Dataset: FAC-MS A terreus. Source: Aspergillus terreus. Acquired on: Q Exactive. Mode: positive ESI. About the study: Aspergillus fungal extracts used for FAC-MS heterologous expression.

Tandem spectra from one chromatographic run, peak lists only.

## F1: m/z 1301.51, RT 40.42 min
strong (>30%): 506.2159 505.2126 437.1497 436.1427 381.1335 325.0703 208.0758
medium (5-30%): 487.2028 450.1540 449.1504 438.1533 431.1396 421.1544 419.1396 409.1555 393.1239 382.1565 326.0738

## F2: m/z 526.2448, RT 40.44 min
strong (>30%): 347.1273 299.0918 271.0964 191.1067 175.1119 173.0962
medium (5-30%): 439.1563 438.1499 403.1898 375.1223 359.1278 285.1126 215.0338 212.1068 208.0760 203.0340 184.1125 69.0707

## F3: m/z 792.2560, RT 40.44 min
strong (>30%): 380.1029 249.0660
medium (5-30%): 381.1061 352.1072 325.0703 105.0340
weak (<5%): 412.1289 382.1562 382.1188 381.1333 337.0966 309.1021 291.0767 290.0934 250.0698 164.0707 146.0237 120.0446

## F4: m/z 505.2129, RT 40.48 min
strong (>30%): 437.1502 436.1429 419.1401 391.1447 381.0872 234.0918 208.0761 69.0707
medium (5-30%): 505.2131 449.1509 409.1558 401.1294 393.1240 365.1288 341.0921 184.1125 182.0969 170.0603

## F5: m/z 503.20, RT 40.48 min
strong (>30%): 234.0918 224.1072 222.0913 208.0760 182.0968
medium (5-30%): 503.1984 407.1400 406.1313 250.0865 196.1125 194.0965 184.1122 176.1152 175.1119 174.0998 173.0966 123.0807 97.0653

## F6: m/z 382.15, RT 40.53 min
strong (>30%): 326.0740 325.0706 249.0660 147.0442 105.0340
medium (5-30%): 327.0764 177.0184 149.0235 148.0474 134.0602 121.0651
weak (<5%): 364.1075 351.1124 313.0705 297.0759 269.0808 250.0697 69.0706

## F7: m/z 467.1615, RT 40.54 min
strong (>30%): 371.1027 225.0662 210.0764
medium (5-30%): 383.1030 375.1232 372.1061 355.1076 343.1078 327.1129 226.0696 222.0919 211.0800 175.1121 174.0996 173.0963 156.0446 134.0967 69.0707

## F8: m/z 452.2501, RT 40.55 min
strong (>30%): 380.1031 249.0660
medium (5-30%): 352.1077 105.0340
weak (<5%): 435.1344 407.1389 362.0927 324.1137 250.0862 146.0238 123.0808 120.0446 113.0602 99.0446 97.0654 95.0861 95.0497 69.0707

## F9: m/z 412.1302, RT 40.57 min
strong (>30%): 249.0660
medium (5-30%): 380.1031 352.1078 250.0695 105.0340
weak (<5%): 381.1065 362.0924 337.0969 324.1131 309.1026 164.0707 146.0238 120.0448

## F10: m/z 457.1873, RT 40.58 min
strong (>30%): 380.1032 249.0662
medium (5-30%): 381.1068 352.1074 339.1595 321.1487 293.1536 250.0704 241.1224 227.1071 213.1281 195.0653 191.1068 175.1121 173.0964 105.0339
weak (<5%): 229.1228 113.0602

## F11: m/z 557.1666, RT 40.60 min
strong (>30%): 191.1068 173.0963
medium (5-30%): 200.1072 192.1101 174.0996 155.0857
weak (<5%): 453.1441 452.1375 436.1384 435.1346 407.1408 284.0555 212.1072 201.1108 184.1123 158.0603 145.1013 69.0707

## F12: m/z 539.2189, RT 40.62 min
strong (>30%): 451.1662 383.1029 382.0945 381.0871 371.1030 367.1080 210.0554 208.0762 200.1074 184.1125 173.0964 170.0603 158.0603 69.0707
medium (5-30%): 449.1506 437.1503 385.1189 339.1130
